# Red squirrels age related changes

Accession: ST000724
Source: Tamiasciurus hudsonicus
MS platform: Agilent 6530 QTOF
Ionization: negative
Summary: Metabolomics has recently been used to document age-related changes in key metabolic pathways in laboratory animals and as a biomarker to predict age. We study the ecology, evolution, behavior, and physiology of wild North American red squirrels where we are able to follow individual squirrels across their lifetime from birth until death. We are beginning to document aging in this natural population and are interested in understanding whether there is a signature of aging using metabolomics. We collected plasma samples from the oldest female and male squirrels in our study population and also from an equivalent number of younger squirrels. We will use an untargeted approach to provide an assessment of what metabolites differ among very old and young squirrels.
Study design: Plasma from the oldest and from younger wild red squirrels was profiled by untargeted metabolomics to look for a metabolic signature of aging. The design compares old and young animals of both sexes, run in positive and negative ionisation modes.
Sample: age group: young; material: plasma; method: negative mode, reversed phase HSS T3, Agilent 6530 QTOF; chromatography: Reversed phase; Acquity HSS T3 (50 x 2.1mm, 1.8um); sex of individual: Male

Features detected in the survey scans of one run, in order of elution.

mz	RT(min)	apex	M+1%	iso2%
564.403	23.70	3.2e3	-	-
567.351	23.70	1.8e3	-	-
568.361	23.70	1.6e3	-	-
597.297	23.70	1.4e3	-	-
642.425	23.71	3.8e3	38	45
663.278	23.71	1.4e3	-	-
642.431	23.71	3.8e3	38	44
102.944	23.71	2.0e3	-	-
844.572	23.72	5.2e3	52	-
182.900	23.72	2.0e3	-	-
487.304	23.72	1.4e3	-	-
752.545	23.73	5.4e3	42	48
449.340	23.73	2.2e3	-	-
510.267	23.74	7.6e3	36	13
148.932	23.74	1.9e3	-	-
475.218	23.74	1.8e3	-	-
405.300	23.74	1.6e3	-	-
456.218	23.74	1.5e3	-	-
500.239	23.74	1.5e3	-	-
655.256	23.74	1.5e3	56	-
802.577	23.74	1.3e3	-	-
497.339	23.75	3.2e3	-	-
718.504	23.76	5.7e3	59	-
557.458	23.76	2.7e3	48	-
840.540	23.76	1.9e3	48	-
871.511	23.76	1.6e3	-	-
813.538	23.76	9.3e3	47	-
772.557	23.76	9.1e3	49	15
881.525	23.76	4.0e3	49	21
764.533	23.76	3.8e3	-	-
803.512	23.76	2.9e3	51	47
203.972	23.76	2.8e3	-	-
726.551	23.76	2.1e3	54	-
164.926	23.76	1.5e3	-	-
875.509	23.76	1.4e3	-	-
507.362	23.76	1.4e3	48	-
858.523	23.77	3.5e3	42	-
653.394	23.77	3.4e3	-	-
509.345	23.77	2.5e3	-	-
655.384	23.77	1.4e3	53	-
906.617	23.78	2.7e3	61	-
207.923	23.79	2.6e3	-	-
896.584	23.79	2.0e3	66	51
887.550	23.79	1.6e3	43	-
818.556	23.80	8.4e3	49	-
948.630	23.80	2.9e3	-	-
938.598	23.80	2.6e3	60	56
808.529	23.80	2.0e3	57	48
710.596	23.80	1.9e3	-	-
606.486	23.80	1.6e3	43	-
833.546	23.81	6.0e3	51	21
857.520	23.81	5.5e3	-	-
755.547	23.81	5.1e3	51	41
173.959	23.81	4.9e3	-	-
146.924	23.81	4.3e3	-	-
192.928	23.81	3.9e3	-	-
148.929	23.81	1.9e3	-	-
775.562	23.81	1.8e3	52	-
194.925	23.81	1.8e3	-	-
901.545	23.81	1.8e3	-	-
891.523	23.81	1.5e3	-	-
621.437	23.81	8.3e3	38	12
611.409	23.81	6.9e3	37	44
102.943	23.81	2.2e3	-	-
428.188	23.81	1.7e3	-	-
316.929	23.81	1.4e3	-	-
760.557	23.82	4.3e3	47	-
750.530	23.82	4.2e3	50	41
748.522	23.82	1.5e3	47	-
721.549	23.84	2.3e3	41	-
863.527	23.86	1.7e3	40	-
881.502	23.86	1.3e3	-	-
763.560	23.86	6.6e3	49	-
869.525	23.86	5.1e3	49	-
791.510	23.86	4.0e3	44	49
822.531	23.86	2.9e3	52	-
859.506	23.86	2.9e3	41	-
937.514	23.86	2.1e3	53	-
831.549	23.86	1.6e3	56	-
806.550	23.86	1.6e3	57	-
927.487	23.86	1.5e3	-	-
153.869	23.87	1.6e3	-	-
753.531	23.87	1.5e3	-	-
363.327	23.88	2.1e3	34	-
145.926	23.90	2.2e3	-	-
110.976	23.90	2.2e3	-	-
165.895	23.91	2.6e3	-	-
215.032	23.91	2.3e3	-	-
606.487	23.91	1.9e3	45	31
616.515	23.91	1.4e3	-	-
293.179	23.91	7.6e3	18	8
163.898	23.91	7.0e3	-	-
119.908	23.91	5.6e3	16	39
132.869	23.91	2.9e3	-	-
102.946	23.91	2.0e3	-	-
242.943	23.91	2.0e3	-	-
866.518	23.91	1.8e3	42	-
226.975	23.91	1.6e3	-	-
576.471	23.91	1.5e3	42	-
180.898	23.91	1.3e3	-	-
477.305	23.91	1.3e3	39	-
248.961	23.92	5.5e3	-	-
798.528	23.92	5.5e3	44	19
325.309	23.92	4.1e3	-	-
386.236	23.92	2.6e3	-	-
164.836	23.92	1.7e3	-	-
384.933	23.92	1.5e3	-	-
351.186	23.93	2.6e3	-	-
160.842	23.94	4.4e3	9	88
205.839	23.94	3.0e3	-	-
170.871	23.94	2.9e3	-	-
668.583	23.94	2.5e3	50	-
172.868	23.94	2.3e3	-	-
180.972	23.94	2.3e3	-	-
207.836	23.94	2.3e3	-	-
574.460	23.94	1.7e3	36	-
173.926	23.95	6.9e3	-	-
565.370	23.95	6.8e3	41	49
129.936	23.95	6.3e3	-	-
764.506	23.95	6.1e3	46	47
832.493	23.95	2.2e3	-	-
544.450	23.95	2.2e3	-	-
201.889	23.95	2.0e3	-	-
179.055	23.95	1.8e3	-	-
180.901	23.95	1.4e3	-	-
554.482	23.95	1.3e3	-	-
842.519	23.96	6.3e3	47	-
174.956	23.96	4.9e3	-	-
910.503	23.96	3.0e3	52	21
159.946	23.96	1.8e3	-	-
978.490	23.96	1.3e3	58	31
134.865	23.96	3.0e3	-	-
226.978	23.96	1.4e3	-	-
362.946	23.97	4.9e3	33	-
786.568	23.97	3.8e3	54	-
376.927	23.97	1.7e3	39	-
171.947	23.97	1.3e3	-	-
797.518	23.98	3.4e3	-	-
812.547	23.98	2.3e3	49	-
827.556	23.98	1.4e3	-	-
316.927	23.98	1.3e3	-	-
848.546	24.00	6.5e3	50	23
759.566	24.00	2.5e3	-	-
351.326	24.00	1.7e3	-	-
838.518	24.00	1.6e3	51	45
916.533	24.00	1.5e3	78	33
770.538	24.00	1.3e3	64	-
207.923	24.01	2.7e3	-	-
136.894	24.01	4.0e3	-	-
138.895	24.01	2.5e3	-	-
148.929	24.01	1.7e3	-	-
184.898	24.01	1.5e3	-	-
164.925	24.01	1.4e3	-	-
481.334	24.02	2.1e3	36	43
960.518	24.02	2.0e3	52	-
352.917	24.02	2.0e3	-	-
746.537	24.02	2.0e3	-	-
428.187	24.02	1.8e3	-	-
194.924	24.02	1.4e3	-	-
806.595	24.02	1.3e3	-	-
173.958	24.03	5.4e3	-	-
814.519	24.03	4.6e3	-	-
892.532	24.03	4.6e3	50	24
231.931	24.03	3.9e3	-	-
882.506	24.03	1.7e3	-	-
898.559	24.04	3.9e3	58	-
762.536	24.04	2.8e3	-	-
383.353	24.04	2.6e3	26	-
859.519	24.04	1.5e3	54	-
868.531	24.05	6.1e3	52	-
790.520	24.05	5.7e3	46	43
936.519	24.05	2.3e3	54	-
735.561	24.05	2.1e3	-	-
870.549	24.05	1.4e3	34	-
215.957	24.05	1.3e3	-	-
951.520	24.06	2.1e3	-	-
873.513	24.06	1.6e3	-	-
836.542	24.06	2.1e3	60	-
807.532	24.06	1.7e3	68	-
878.527	24.06	1.3e3	49	-
580.493	24.07	3.9e3	40	-
507.274	24.07	3.3e3	-	-
820.566	24.07	2.7e3	53	-
817.558	24.08	3.0e3	27	-
721.520	24.09	3.6e3	31	-
724.610	24.09	1.4e3	-	-
720.518	24.10	9.6e3	33	12
687.544	24.10	2.4e3	52	-
749.801	24.10	1.5e3	-	-
834.521	24.11	5.0e3	-	-
786.509	24.11	2.5e3	49	-
610.507	24.11	1.9e3	45	-
874.560	24.12	9.0e3	56	21
883.539	24.12	5.2e3	54	-
643.554	24.12	4.8e3	38	44
805.528	24.12	4.3e3	45	-
877.529	24.12	2.3e3	-	-
864.535	24.12	1.3e3	68	-
942.541	24.13	1.8e3	56	-
945.513	24.13	1.3e3	-	-
746.578	24.14	2.2e3	-	-
880.537	24.14	1.8e3	71	44
887.559	24.14	1.5e3	-	-
791.534	24.14	1.4e3	-	-
119.908	24.14	1.4e3	-	-
590.492	24.15	8.7e3	34	39
173.925	24.15	5.1e3	-	-
710.595	24.15	4.6e3	50	-
129.936	24.15	4.5e3	-	-
163.898	24.15	1.7e3	-	-
348.952	24.15	1.5e3	-	-
750.535	24.16	6.5e3	46	14
986.535	24.16	3.0e3	62	-
362.946	24.16	2.5e3	30	-
908.520	24.16	2.3e3	55	65
694.485	24.16	1.4e3	43	-
788.975	24.16	8.3e3	20	-
491.360	24.16	6.8e3	38	18
595.378	24.16	2.3e3	33	47
856.535	24.17	3.1e3	-	-
778.521	24.17	3.1e3	-	-
598.505	24.17	2.6e3	46	-
780.525	24.17	1.9e3	-	-
894.848	24.18	2.4e3	55	-
526.261	24.18	2.3e3	41	-
512.282	24.19	9.4e3	41	12
468.256	24.19	8.9e3	41	-
487.261	24.19	5.9e3	-	-
568.495	24.19	5.7e3	36	10
982.748	24.19	3.0e3	-	-
781.586	24.20	8.6e3	49	50
701.643	24.20	5.4e3	51	-
385.333	24.20	4.5e3	24	-
862.826	24.20	2.6e3	63	-
439.252	24.20	2.2e3	-	-
700.492	24.20	1.8e3	-	-
340.492	24.20	1.6e3	-	-
786.691	24.20	1.3e3	51	-
375.303	24.21	2.9e3	28	40
756.520	24.21	1.9e3	53	-
488.263	24.21	1.6e3	-	-
442.255	24.21	1.4e3	-	-
712.495	24.22	2.6e3	45	18
489.257	24.22	2.5e3	-	-
983.751	24.22	2.2e3	-	-
766.544	24.22	1.5e3	-	-
806.498	24.23	2.1e3	53	-
787.542	24.24	1.6e3	-	-
962.535	24.26	4.0e3	58	-
884.522	24.26	3.1e3	-	-
841.566	24.26	2.3e3	53	31
886.534	24.26	2.2e3	-	-
956.520	24.26	1.6e3	55	25
159.947	24.26	1.5e3	-	-
487.398	24.26	1.4e3	-	-
738.623	24.26	8.1e3	-	-
119.908	24.26	1.9e3	-	-
348.952	24.26	1.5e3	34	-
102.950	24.26	1.4e3	-	-
712.633	24.26	1.4e3	54	36
365.343	24.27	9.2e3	31	4
144.923	24.27	5.5e3	-	-
203.972	24.27	2.2e3	-	-
494.272	24.27	1.8e3	43	-
846.564	24.27	1.6e3	-	-
698.911	24.27	1.6e3	-	-
173.957	24.28	4.3e3	-	-
538.298	24.28	3.6e3	-	-
838.559	24.28	3.2e3	62	-
362.946	24.28	2.8e3	37	13
134.866	24.28	2.5e3	-	-
163.898	24.28	2.5e3	-	-
433.329	24.28	2.2e3	27	-
844.534	24.29	7.9e3	55	-
766.521	24.29	7.8e3	41	38
912.516	24.29	2.8e3	56	26
539.299	24.29	2.2e3	-	-
818.554	24.30	4.3e3	-	-
882.545	24.30	2.0e3	60	-
817.561	24.31	6.8e3	-	-
835.528	24.31	1.9e3	60	29
804.533	24.31	1.8e3	56	60
886.546	24.31	1.7e3	-	-
180.972	24.31	1.5e3	-	-
740.547	24.31	3.4e3	76	41
722.666	24.31	3.2e3	45	-
807.535	24.31	1.4e3	-	-
161.045	24.31	1.3e3	-	-
661.524	24.31	1.3e3	-	-
908.522	24.33	2.1e3	59	71
732.497	24.34	4.6e3	42	-
986.535	24.34	2.7e3	60	21
936.505	24.34	1.5e3	52	-
980.515	24.34	1.5e3	59	24
830.517	24.36	2.6e3	-	-
752.562	24.36	1.3e3	-	-
704.524	24.37	2.1e3	60	23
962.534	24.37	1.7e3	-	-
720.499	24.38	2.3e3	57	-
624.522	24.38	1.9e3	36	-
764.522	24.39	9.2e3	47	-
912.503	24.39	1.5e3	78	38
724.610	24.41	2.1e3	58	-
886.440	24.41	1.5e3	-	-
776.531	24.41	1.3e3	-	-
734.514	24.45	9.5e3	52	-
684.499	24.47	3.0e3	47	-
862.444	24.48	2.1e3	60	52
696.498	24.49	6.4e3	44	-
876.576	24.49	5.3e3	66	-
696.606	24.49	3.1e3	43	-
773.558	24.49	1.6e3	-	-
768.557	24.49	1.3e3	-	-
572.483	24.50	9.3e3	39	36
782.498	24.50	2.2e3	49	-
752.528	24.50	1.6e3	62	-
752.634	24.50	1.5e3	-	-
706.546	24.50	1.3e3	71	-
870.548	24.51	9.3e3	48	17
706.539	24.51	1.7e3	53	-
703.539	24.51	1.5e3	53	-
836.579	24.51	1.7e3	-	-
938.527	24.51	1.4e3	61	-
217.952	24.52	7.6e3	-	-
173.928	24.52	7.1e3	-	-
134.866	24.52	2.0e3	-	-
129.936	24.53	6.8e3	-	-
353.343	24.53	6.3e3	26	-
920.563	24.53	5.3e3	62	19
710.515	24.53	3.6e3	53	-
421.331	24.53	1.7e3	-	-
816.570	24.54	2.4e3	48	-
501.275	24.54	1.4e3	28	30
728.525	24.55	1.9e3	-	-
776.529	24.56	2.4e3	55	-
772.535	24.56	1.4e3	-	-
752.641	24.56	2.1e3	-	-
686.514	24.57	2.1e3	46	-
702.507	24.57	1.8e3	50	-
702.512	24.58	1.8e3	48	-
896.564	24.65	9.8e3	51	20
526.276	24.66	4.9e3	52	-
864.575	24.66	3.3e3	66	-
914.518	24.66	1.8e3	78	-
814.526	24.66	6.4e3	-	-
473.400	24.66	4.6e3	31	-
598.498	24.66	3.7e3	42	46
890.458	24.66	3.6e3	-	-
752.631	24.66	3.3e3	-	-
102.936	24.66	2.8e3	-	-
894.450	24.66	2.8e3	56	-
758.541	24.66	2.7e3	76	-
519.405	24.66	2.0e3	-	-
784.545	24.66	1.7e3	-	-
745.539	24.66	1.6e3	-	-
377.273	24.66	1.4e3	-	-
705.548	24.66	1.4e3	-	-
672.500	24.66	1.3e3	-	-
146.925	24.67	7.9e3	-	-
714.511	24.67	7.4e3	-	-
736.526	24.67	7.2e3	50	60
788.539	24.67	3.4e3	-	-
148.928	24.67	3.1e3	-	-
782.566	24.67	2.8e3	57	-
850.565	24.67	2.6e3	-	-
799.595	24.67	2.6e3	-	-
762.534	24.67	2.5e3	-	-
982.744	24.67	2.0e3	64	35
916.618	24.67	1.7e3	-	-
305.182	24.67	1.6e3	-	-
851.582	24.67	1.5e3	-	-
727.555	24.67	1.5e3	-	-
411.383	24.67	1.3e3	-	-
519.294	24.67	1.3e3	-	-
192.929	24.68	6.8e3	-	-
283.264	24.68	4.6e3	21	-
179.055	24.68	4.0e3	-	-
674.515	24.68	2.7e3	52	-
761.535	24.68	2.6e3	-	-
194.924	24.68	2.5e3	-	-
190.928	24.68	2.5e3	-	-
281.248	24.68	2.1e3	-	-
800.564	24.68	2.1e3	-	-
279.233	24.68	1.9e3	-	-
542.289	24.68	1.8e3	-	-
431.191	24.68	1.7e3	-	-
875.546	24.68	1.5e3	72	-
931.724	24.69	7.7e3	65	27
621.305	24.69	7.2e3	39	-
883.538	24.69	6.9e3	52	-
465.305	24.69	6.7e3	33	11
119.036	24.69	6.0e3	-	-
255.233	24.69	4.6e3	19	-
337.206	24.69	4.2e3	20	74
798.605	24.69	4.2e3	-	-
789.553	24.69	4.1e3	-	-
716.533	24.69	2.7e3	-	-
912.458	24.69	2.7e3	54	-
955.726	24.69	2.2e3	71	50
507.275	24.69	2.1e3	-	-
